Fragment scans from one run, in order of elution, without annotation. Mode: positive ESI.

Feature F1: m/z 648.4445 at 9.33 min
# intense (over 25%)
648.4387
# moderate (5 to 25%)
117.0904	247.8307	264.2676	273.1825	311.1839	645.4135	645.4890	646.4474
# faint (up to 5%)
646.9116

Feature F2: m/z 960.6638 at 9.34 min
# intense (over 25%)
960.6667
# moderate (5 to 25%)
183.1388	338.1380	678.5181	874.0702	956.6475	957.1505	957.6355	958.1475	958.6333

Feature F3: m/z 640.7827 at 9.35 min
# intense (over 25%)
81.0284	248.1628	637.4277	638.0922	638.4225	638.7573
# moderate (5 to 25%)
117.0889	175.1330	186.1187	447.2941

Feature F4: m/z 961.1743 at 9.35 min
# intense (over 25%)
958.7155	959.6497	961.1749
# moderate (5 to 25%)
175.1306	389.2539	917.5867	957.6386	958.1869	959.1041	959.1901

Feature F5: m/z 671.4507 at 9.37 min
# intense (over 25%)
671.4572
# moderate (5 to 25%)
227.1264	271.1001	556.1303	630.9756	653.4766	668.9542	669.4175	669.4551	669.4979

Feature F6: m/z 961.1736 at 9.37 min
# intense (over 25%)
961.1731
# moderate (5 to 25%)
175.1358	302.7049	311.2907	957.6121	958.6387	958.7018	959.4813	959.6169	959.6600

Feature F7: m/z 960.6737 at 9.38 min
# intense (over 25%)
960.6693
# moderate (5 to 25%)
273.1909	793.5258	888.1274	956.6255	957.1400	957.6212	957.7275	958.1772	958.6817

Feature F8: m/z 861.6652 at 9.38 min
# intense (over 25%)
859.6370	861.6674
# moderate (5 to 25%)
250.1654	311.2880	696.7884	759.5181	858.0638	858.5634	859.5764	860.0859

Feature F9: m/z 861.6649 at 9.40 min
# intense (over 25%)
861.6671
# moderate (5 to 25%)
283.2603	858.5600	858.5839	859.0679	859.2069	859.5353	859.5982	859.6561	860.0599

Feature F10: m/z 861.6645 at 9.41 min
# intense (over 25%)
861.6695
# moderate (5 to 25%)
235.1786	747.5016	781.4886	857.5656	858.0576	858.5634	859.5496	859.6257	860.0804

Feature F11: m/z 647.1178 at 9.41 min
# intense (over 25%)
264.2722	265.2718	304.8915	601.2186	603.9454	611.7550	630.9031	644.0029	644.4311	645.4423

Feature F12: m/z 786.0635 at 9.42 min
# intense (over 25%)
219.0579	735.8499	736.4860	782.5255	782.8947	783.0123	783.5179	783.5796	784.1398	784.5078

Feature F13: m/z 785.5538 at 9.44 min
# intense (over 25%)
782.5232	785.5451
# moderate (5 to 25%)
311.2967	781.5139	781.6104	782.0211	783.0192	783.0782	783.6015	783.8354

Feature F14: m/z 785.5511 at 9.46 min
# intense (over 25%)
785.5536
# moderate (5 to 25%)
781.5334	782.0116	782.5187	783.0237	783.0723	783.4815	783.5682
# faint (up to 5%)
782.4681	784.0164

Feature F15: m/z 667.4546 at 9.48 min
# intense (over 25%)
665.4199	665.4570	667.4502
# moderate (5 to 25%)
195.1557	243.1606	286.1888	429.3101	497.3772	664.5114	665.5414

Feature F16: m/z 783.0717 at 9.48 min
# intense (over 25%)
175.1326	307.2655	331.2454	739.0502	768.5035	779.5425	780.0170	780.5204	781.0127	781.5172

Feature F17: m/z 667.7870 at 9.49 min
# intense (over 25%)
667.7828
# moderate (5 to 25%)
186.1303	265.0574	603.9275	635.2729	648.1078	665.4688	665.5486	665.9582	666.1218

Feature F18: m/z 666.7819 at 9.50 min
# intense (over 25%)
302.2014	666.7857
# moderate (5 to 25%)
266.8236	273.1910	303.1690	303.2039	349.2549	638.7377	663.4610	664.4717

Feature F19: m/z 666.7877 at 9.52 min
# intense (over 25%)
664.4566	666.7819
# moderate (5 to 25%)
81.0292	89.0597	117.0859	175.1336	195.0550	439.1927	466.2941	663.4708

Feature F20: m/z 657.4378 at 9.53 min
# intense (over 25%)
175.1332	233.1789	243.1573	244.1685	496.3440	641.9341	654.4628	654.9730	655.4837	657.4463

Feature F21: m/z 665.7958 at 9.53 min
# intense (over 25%)
185.1161	502.2901	608.3956	647.7585	652.8469	660.4707	661.9662	662.4525	662.9523	663.4605

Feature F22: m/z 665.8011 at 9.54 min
# intense (over 25%)
175.1393	243.1618	265.1882	311.2891	342.2211	495.2510	604.3788	607.3947	661.4420	663.4462

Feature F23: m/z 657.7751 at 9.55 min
# intense (over 25%)
186.1228	657.7748
# moderate (5 to 25%)
81.0326	117.0870	243.1556	273.1842	351.2206	371.7415	503.3231	654.9724

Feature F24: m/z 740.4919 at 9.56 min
# intense (over 25%)
740.4957
# moderate (5 to 25%)
244.1655	373.1974	736.4719	737.0096	737.5031	737.9962	738.4777	738.5129	738.7551

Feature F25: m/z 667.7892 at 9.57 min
# intense (over 25%)
667.7895
# moderate (5 to 25%)
665.3434	665.4313
# faint (up to 5%)
409.2762	467.3044	633.3618	665.4783	665.7674	665.8281	665.9420

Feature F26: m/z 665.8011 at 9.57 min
# intense (over 25%)
206.8835	228.8173	243.1636	247.8297	302.2108	325.2234	331.2244	383.1426	663.3903	663.4443

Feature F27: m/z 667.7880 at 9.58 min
# intense (over 25%)
667.7872
# moderate (5 to 25%)
665.4409
# faint (up to 5%)
233.1743	244.1665	247.8313	248.1538	380.2461	664.4480	665.0488	665.9583

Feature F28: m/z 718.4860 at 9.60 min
# intense (over 25%)
716.4942	718.4833
# moderate (5 to 25%)
237.1853	432.2336	479.0409	563.9114	715.4652	715.5263	715.9955	716.8034

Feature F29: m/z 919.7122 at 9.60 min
# intense (over 25%)
789.9888	915.6852	916.5997	917.1217	919.7061
# moderate (5 to 25%)
672.3319	677.9650	838.5413	915.6223	916.1562

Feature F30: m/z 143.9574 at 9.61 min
# intense (over 25%)
121.9655	131.9606

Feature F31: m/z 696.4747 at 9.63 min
# intense (over 25%)
696.4715
# moderate (5 to 25%)
173.0758	255.2404	283.2565	463.1701	575.3745	693.4730	693.9796	694.4399	694.4928

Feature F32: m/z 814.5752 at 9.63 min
# intense (over 25%)
814.5751
# moderate (5 to 25%)
184.0771	185.1439	261.1346	687.4486	724.0744	811.5196	812.5531	812.5990	813.0218

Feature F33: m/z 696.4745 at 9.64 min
# intense (over 25%)
694.4775	696.4725
# moderate (5 to 25%)
173.8683	276.1176	509.3614	693.3306	693.4582	693.6185	694.0027	694.9712

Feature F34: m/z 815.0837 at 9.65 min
# intense (over 25%)
815.0762
# moderate (5 to 25%)
184.0768	728.4802	730.0056	772.0156	797.0447	812.0156	812.0974	813.0957	813.5256

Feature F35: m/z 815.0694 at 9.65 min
# intense (over 25%)
815.0750
# moderate (5 to 25%)
198.0764	729.4875	810.9076	811.5336	811.5689	812.0987	812.5607	812.5940	813.5491

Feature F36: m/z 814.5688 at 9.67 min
# intense (over 25%)
814.5693
# moderate (5 to 25%)
115.1114	728.4932	811.0388	811.3169	811.3757	811.5341	812.6081
# faint (up to 5%)
166.1191	645.2690

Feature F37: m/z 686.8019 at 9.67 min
# intense (over 25%)
683.4871	683.9745	684.4853	686.8044
# moderate (5 to 25%)
302.1875	306.2046	426.9542	445.2859	507.9089	684.9727

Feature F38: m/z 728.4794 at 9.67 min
# intense (over 25%)
254.0432	351.2396	613.4312	685.4374	717.6401	724.5206	724.9930	725.3604	725.4766	726.5054

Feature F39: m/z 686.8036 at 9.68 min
# intense (over 25%)
683.4811	684.4760	686.8022
# moderate (5 to 25%)
117.0880	125.1334	239.8315	356.0659	683.3822	683.9908	684.9425

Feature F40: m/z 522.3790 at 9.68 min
# intense (over 25%)
520.3444	522.3788
# moderate (5 to 25%)
123.0409	135.9695	166.1062	190.8994	207.1036	337.0176	482.2783	519.3327

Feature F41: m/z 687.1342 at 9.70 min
# intense (over 25%)
683.4793	683.9839	685.4520	687.1393
# moderate (5 to 25%)
81.0317	89.0570	403.2491	684.4608	684.9695	685.3521

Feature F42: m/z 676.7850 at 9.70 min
# intense (over 25%)
81.0295	266.8408	554.3651	673.4870	674.4763	676.7866
# moderate (5 to 25%)
186.1261	227.8124	243.1601	447.2994

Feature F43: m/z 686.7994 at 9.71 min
# intense (over 25%)
686.8004
# moderate (5 to 25%)
283.2697	683.4845	683.9824	684.4630	684.9631	685.1442
# faint (up to 5%)
117.0932	273.1800	680.8997

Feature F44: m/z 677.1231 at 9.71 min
# intense (over 25%)
677.1178
# moderate (5 to 25%)
87.0441	157.1177	233.1699	466.8110	596.3364	596.8729	641.4384	673.4715	675.5211

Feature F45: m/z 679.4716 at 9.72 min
# intense (over 25%)
676.7838	677.1208	677.4780
# moderate (5 to 25%)
101.0961	117.0897	227.8124	247.1550	467.3125	495.8233	677.7978

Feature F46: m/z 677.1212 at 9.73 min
# intense (over 25%)
677.1181
# moderate (5 to 25%)
81.0271	115.0771	186.1231	295.8561	330.2432	378.2223	673.5841	673.9547	675.4565

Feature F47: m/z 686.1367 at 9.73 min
# intense (over 25%)
233.1762	267.1804	325.2245	372.2340	662.0220	682.4659	683.4675	683.9782	684.4733	684.5947

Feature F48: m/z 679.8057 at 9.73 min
# intense (over 25%)
676.7839	677.1243	677.4573
# moderate (5 to 25%)
87.0426	115.0759	214.1345	243.1551	247.8287	487.3411	677.7669

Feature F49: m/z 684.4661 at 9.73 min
# intense (over 25%)
190.9021	273.1901	306.2086	322.1794	407.7397	447.2907	578.4617	679.6313	682.0988	684.4561

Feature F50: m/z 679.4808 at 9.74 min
# intense (over 25%)
676.7885	677.1214	677.4547	677.7899
# moderate (5 to 25%)
108.0852	117.0890	185.1166	214.1398	244.1621	676.9692

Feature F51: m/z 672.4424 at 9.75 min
# intense (over 25%)
672.4358
# moderate (5 to 25%)
87.0440	117.0892	157.0995	167.0659	176.7948	215.1572	331.2437	669.3099	670.4501

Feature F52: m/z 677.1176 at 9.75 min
# intense (over 25%)
675.4684	677.1206
# moderate (5 to 25%)
175.1336	295.8590	313.1821	467.3188	673.9642	674.4675	675.3840	675.4282

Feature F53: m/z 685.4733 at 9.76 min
# intense (over 25%)
466.2963	495.3183	564.3817	683.4844
# moderate (5 to 25%)
127.1095	325.2171	342.2234	458.2877	656.3644	681.4206

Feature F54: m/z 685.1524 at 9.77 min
# intense (over 25%)
137.0587	175.1381	215.1454	244.1648	306.1996	364.2497	621.4153	681.7924	683.4839	685.1548

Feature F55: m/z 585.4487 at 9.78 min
# intense (over 25%)
585.4484
# moderate (5 to 25%)
123.0381	311.9571	507.9918	530.4024	537.2475	582.8647	583.2797	583.3789	583.4326

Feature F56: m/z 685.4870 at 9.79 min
# intense (over 25%)
247.8249	325.2122	360.2525	496.5498	505.3289	563.3707	643.7555	652.3435	683.4674	683.9789

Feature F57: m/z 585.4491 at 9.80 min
# intense (over 25%)
585.4503
# faint (up to 5%)
256.8322	268.1459	417.3345	443.2953	558.0205	559.0172	583.3354	583.3847	583.4242

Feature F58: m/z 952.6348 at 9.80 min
# intense (over 25%)
952.6333
# moderate (5 to 25%)
284.2626	309.1359	745.9076	797.8184	874.0767	948.6816	949.6480	950.1253	950.6807

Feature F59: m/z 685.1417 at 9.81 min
# intense (over 25%)
166.1262	247.8302	505.3260	506.3579	525.3596	583.8998	613.6105	642.9216	681.7820	683.4774

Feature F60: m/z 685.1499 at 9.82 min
# intense (over 25%)
233.1772	356.7331	554.9045	563.3854	649.5178	677.1943	681.4860	682.4791	683.4092	683.4889

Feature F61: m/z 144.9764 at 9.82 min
# intense (over 25%)
121.9651	131.9613
# moderate (5 to 25%)
123.9639

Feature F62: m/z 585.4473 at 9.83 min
# intense (over 25%)
585.4501
# moderate (5 to 25%)
558.0032	583.2754	583.3819
# faint (up to 5%)
101.0685	193.0786	248.8539	405.9020	529.4018	583.3146

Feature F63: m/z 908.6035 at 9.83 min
# intense (over 25%)
905.6019	906.1002	908.6031
# moderate (5 to 25%)
82.9460	283.2655	291.2750	340.1255	419.1407	904.5635	905.6738

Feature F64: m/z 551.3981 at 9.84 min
# intense (over 25%)
551.4051
# moderate (5 to 25%)
229.0084	321.1303	337.0425	370.2225	373.2570	381.2006	383.1581	423.8608	549.3198

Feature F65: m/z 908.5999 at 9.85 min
# intense (over 25%)
908.6082
# moderate (5 to 25%)
283.2579	742.5184	825.0587	877.7570	882.6262	904.6708	905.6238	906.1164	906.6119

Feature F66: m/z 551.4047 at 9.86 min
# intense (over 25%)
551.4030
# moderate (5 to 25%)
123.0418	147.0371	219.0288	227.0204	228.2368	305.0874	494.0109	528.5099	549.2534

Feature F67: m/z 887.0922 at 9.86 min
# intense (over 25%)
883.5910	884.0873	887.1035
# moderate (5 to 25%)
757.0564	815.4548	869.2567	884.1398	884.6023	885.0917	885.3070

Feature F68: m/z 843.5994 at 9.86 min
# intense (over 25%)
843.5926
# moderate (5 to 25%)
173.1539	451.2255	522.8085	808.2965	839.5605	840.0523	840.5739	841.0890	841.5969

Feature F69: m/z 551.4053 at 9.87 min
# intense (over 25%)
551.4020
# moderate (5 to 25%)
271.2141	435.2014
# faint (up to 5%)
211.8373	343.2339	362.9951	417.0951	548.5081	549.2726	549.3375

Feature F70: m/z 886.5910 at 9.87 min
# intense (over 25%)
283.2583	883.5907	884.0921	884.6089	886.5869
# moderate (5 to 25%)
453.2179	581.3585	805.0320	856.6113	883.7327

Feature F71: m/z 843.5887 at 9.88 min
# intense (over 25%)
843.5907
# moderate (5 to 25%)
123.0399	283.2679	431.2359	759.4899	805.9272	808.0591	840.8408	841.5984	842.0757

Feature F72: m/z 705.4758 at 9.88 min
# intense (over 25%)
703.4889	705.4762
# moderate (5 to 25%)
267.1715	499.3302	687.1417	701.9557	702.5168	702.9925	703.4465	703.8184

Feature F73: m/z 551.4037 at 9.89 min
# intense (over 25%)
551.3990
# faint (up to 5%)
156.9907	159.9874	178.0649	270.2249	298.1487	371.2383	481.2419	528.9529	549.3722

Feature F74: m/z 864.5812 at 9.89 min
# intense (over 25%)
861.5742	862.0751	862.5641	864.5724
# moderate (5 to 25%)
206.1435	283.2498	309.1133	314.1009	593.8788	826.2055

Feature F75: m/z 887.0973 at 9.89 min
# intense (over 25%)
805.0120	883.5890	884.0953	884.5942	885.0978	885.5910	887.0866
# moderate (5 to 25%)
283.2597	305.9086	706.1298

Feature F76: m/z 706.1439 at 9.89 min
# intense (over 25%)
703.4890	706.1456
# moderate (5 to 25%)
222.9247	237.1155	382.9320	661.6520	687.1492	702.4739	702.9920	704.4933

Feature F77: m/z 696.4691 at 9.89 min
# intense (over 25%)
696.4677
# moderate (5 to 25%)
270.2206	316.7097	321.6982	330.2211	408.2459	495.3257	651.9313	693.4496	694.4815

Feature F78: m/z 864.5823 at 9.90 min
# intense (over 25%)
861.5761	862.0869	862.5836	864.5781
# moderate (5 to 25%)
283.2616	309.2814	712.9956	779.5637	783.5229	863.0780

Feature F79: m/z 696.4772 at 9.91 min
# intense (over 25%)
99.0989	115.0748	244.1621	267.1738	277.2094	305.2015	544.8524	691.5131	693.4606	694.9603

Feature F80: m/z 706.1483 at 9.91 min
# intense (over 25%)
706.1483
# moderate (5 to 25%)
285.1646	631.3822	632.8337	702.4901	702.9958	703.4217	703.4939	704.0005	704.4944

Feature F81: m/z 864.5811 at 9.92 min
# intense (over 25%)
861.5762	862.0752	862.5735	863.0798	864.5919
# moderate (5 to 25%)
283.2645	309.2789	310.2815	782.5252	805.0692

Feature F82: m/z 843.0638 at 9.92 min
# intense (over 25%)
839.5610	840.0658	840.5634	841.0864	843.0697
# moderate (5 to 25%)
117.0938	283.2610	309.2778	839.0743	841.5537

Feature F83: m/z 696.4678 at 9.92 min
# intense (over 25%)
696.4698
# moderate (5 to 25%)
197.1173	246.9644	383.2506	640.4336	666.4276	692.9949	693.2188	693.4492	694.4788

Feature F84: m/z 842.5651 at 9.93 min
# intense (over 25%)
839.5648	840.0663	840.5759	842.5594
# moderate (5 to 25%)
309.2807	310.2794	761.0307	805.0381	839.0482	840.4480

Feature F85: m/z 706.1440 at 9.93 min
# intense (over 25%)
704.4871	706.1486
# moderate (5 to 25%)
389.2546	541.8719	646.4749	661.4337	694.4263	702.5046	703.4887	704.4338

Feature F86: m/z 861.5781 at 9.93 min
# intense (over 25%)
861.5735
# moderate (5 to 25%)
307.2675	569.3093	782.5165	805.0364	833.5810	857.5723	858.0699	858.5662	859.5770

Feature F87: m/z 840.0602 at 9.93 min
# intense (over 25%)
840.0621
# moderate (5 to 25%)
255.1597	256.0769	283.2602	333.1953	760.5009	836.5391	837.0808	838.3857	838.5380

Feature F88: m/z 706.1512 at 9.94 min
# intense (over 25%)
706.1437
# moderate (5 to 25%)
215.1486	700.7056	702.4725	702.4973	702.9439	702.9882	703.4880	703.9647	704.5090

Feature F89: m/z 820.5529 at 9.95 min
# intense (over 25%)
817.5422	818.0473	818.5551	820.5508
# moderate (5 to 25%)
173.0744	283.2748	445.3762	447.2948	749.6783	819.0417

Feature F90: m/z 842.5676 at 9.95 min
# intense (over 25%)
839.5660	840.0602	840.5682	842.5687
# moderate (5 to 25%)
789.6206	838.5334	839.0832	839.4561	840.6758	841.0658

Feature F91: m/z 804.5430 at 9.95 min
# intense (over 25%)
804.5434
# moderate (5 to 25%)
112.0720	161.0982	309.2837	551.8879	706.5229	800.5253	801.5378	802.5352	803.0225

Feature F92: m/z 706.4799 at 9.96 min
# intense (over 25%)
706.4830
# moderate (5 to 25%)
186.1251	703.4771	703.9963	704.4882
# faint (up to 5%)
266.8391	286.2109	703.2820	703.5591	704.7753

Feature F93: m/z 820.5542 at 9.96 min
# intense (over 25%)
817.5471	818.0503	818.5512	820.5565
# moderate (5 to 25%)
283.2678	783.5512	816.5587	816.9981	817.0497	819.0526

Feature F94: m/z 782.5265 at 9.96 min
# intense (over 25%)
782.5343
# moderate (5 to 25%)
123.0422	175.1120	283.2676	395.2152	598.0134	658.3596	747.9905	778.5197	780.5187

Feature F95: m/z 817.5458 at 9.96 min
# intense (over 25%)
817.5438
# moderate (5 to 25%)
283.2633	309.2824	474.3109	782.5463	783.0508	793.8130	813.5515	814.5558	815.5417

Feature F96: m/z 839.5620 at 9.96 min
# intense (over 25%)
839.5659
# moderate (5 to 25%)
309.2739	395.2096	488.2549	752.4642	835.5400	837.0834	837.5742	838.0515
# faint (up to 5%)
265.1522

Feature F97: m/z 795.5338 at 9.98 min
# intense (over 25%)
795.5367
# moderate (5 to 25%)
153.1663	283.2611	309.2772	791.5056	791.7722	792.5614	793.0597	793.5177	794.0328

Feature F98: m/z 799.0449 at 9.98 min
# intense (over 25%)
795.5352	796.0323	796.5363	797.0568	799.0431
# moderate (5 to 25%)
309.2845	416.2704	764.0394	796.7994	797.2924

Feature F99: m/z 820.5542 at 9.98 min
# intense (over 25%)
817.5471	818.0469	818.5533	820.5577
# moderate (5 to 25%)
818.7965
# faint (up to 5%)
261.1229	377.2679	715.4561	734.5067	818.4838

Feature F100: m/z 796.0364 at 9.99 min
# intense (over 25%)
796.0355
# moderate (5 to 25%)
283.2644	309.2829	753.2752	792.5380	793.0628	793.5419	794.5328
# faint (up to 5%)
760.5109	792.3436

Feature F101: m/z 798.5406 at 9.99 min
# intense (over 25%)
795.5354	796.0376	796.5404	798.5422
# moderate (5 to 25%)
309.2799	714.9647	739.0101	794.5114	795.7455	797.0318

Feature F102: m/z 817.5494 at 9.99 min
# intense (over 25%)
817.5455
# moderate (5 to 25%)
309.2778	760.5137	783.0179
# faint (up to 5%)
252.8265	639.7714	782.4996	814.5411	815.7297	816.0168

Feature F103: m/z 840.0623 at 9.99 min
# intense (over 25%)
840.0630
# moderate (5 to 25%)
173.0771	309.2788	703.9940	758.5076	820.2785	837.0779	837.5800	838.0778	838.5363

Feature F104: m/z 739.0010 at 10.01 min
# intense (over 25%)
283.2639	738.9990
# moderate (5 to 25%)
309.0048	309.2729	641.1678	682.5016	735.4746	735.5026	736.4885	737.0038

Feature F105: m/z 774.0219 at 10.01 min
# intense (over 25%)
774.0291
# moderate (5 to 25%)
283.2623	309.2849	770.0163	770.5045	770.5737	770.8627	771.0144	771.4995	771.5506

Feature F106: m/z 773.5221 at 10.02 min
# intense (over 25%)
773.5230
# moderate (5 to 25%)
283.2638	309.2893	310.2776	770.5118	771.0446	771.0942	771.5483
# faint (up to 5%)
110.0705	769.5673

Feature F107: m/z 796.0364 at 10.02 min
# intense (over 25%)
796.0362
# moderate (5 to 25%)
155.0647	201.1291	738.9962	761.5163	766.5406	792.5481	793.0524	793.5375	794.5128

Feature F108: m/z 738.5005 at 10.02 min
# intense (over 25%)
738.5010
# moderate (5 to 25%)
283.2622	558.3398	735.4667	736.0212	736.4982	736.9773
# faint (up to 5%)
117.0858	692.9620	712.0095

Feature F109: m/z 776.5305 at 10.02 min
# intense (over 25%)
773.5212	774.0216	774.5261	776.5266
# moderate (5 to 25%)
283.2573	309.2784	773.4611	775.0220
# faint (up to 5%)
739.0023	773.0107

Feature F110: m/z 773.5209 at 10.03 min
# intense (over 25%)
773.5234
# moderate (5 to 25%)
283.2611	309.2838	769.6086	770.5162	771.5521
# faint (up to 5%)
739.0110	769.8563	770.0316	771.7676

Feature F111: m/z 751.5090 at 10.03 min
# intense (over 25%)
751.5130
# moderate (5 to 25%)
283.2632	389.2762	415.9308	748.0035	748.5183	748.8170	749.5157	749.8434	750.0034

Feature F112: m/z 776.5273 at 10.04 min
# intense (over 25%)
773.5202	774.0259	774.5274	776.5248
# moderate (5 to 25%)
283.2645	752.0231	756.0083	773.8330	774.4440
# faint (up to 5%)
694.4547

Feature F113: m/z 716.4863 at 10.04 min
# intense (over 25%)
716.4833
# moderate (5 to 25%)
134.9614	279.1706	309.2747	375.2523	671.4749	714.0421	714.4621	714.8026	714.9788

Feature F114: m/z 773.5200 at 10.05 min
# intense (over 25%)
773.5214
# moderate (5 to 25%)
309.2904	351.2573	694.4639	716.9893	769.8550	770.4955	771.0436	771.5327
# faint (up to 5%)
685.4303

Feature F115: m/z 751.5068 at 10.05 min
# intense (over 25%)
751.5089
# moderate (5 to 25%)
87.0526	309.2859	685.4442	716.4774	749.5297	749.8368
# faint (up to 5%)
283.2695	551.3560	749.0748

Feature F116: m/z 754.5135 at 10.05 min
# intense (over 25%)
751.5070	752.0098	752.5141	754.5142
# moderate (5 to 25%)
685.4314
# faint (up to 5%)
244.1638	273.6945	283.2613	686.4362	729.4919

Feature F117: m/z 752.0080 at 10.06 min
# intense (over 25%)
87.0532	752.0088
# moderate (5 to 25%)
283.2643	309.2806	607.3890	685.4296	749.0184	749.5032	750.1636	750.4971

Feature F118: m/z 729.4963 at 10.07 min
# intense (over 25%)
685.4383	686.4405
# moderate (5 to 25%)
687.4451	729.4967
# faint (up to 5%)
686.5203	725.8230	726.5018
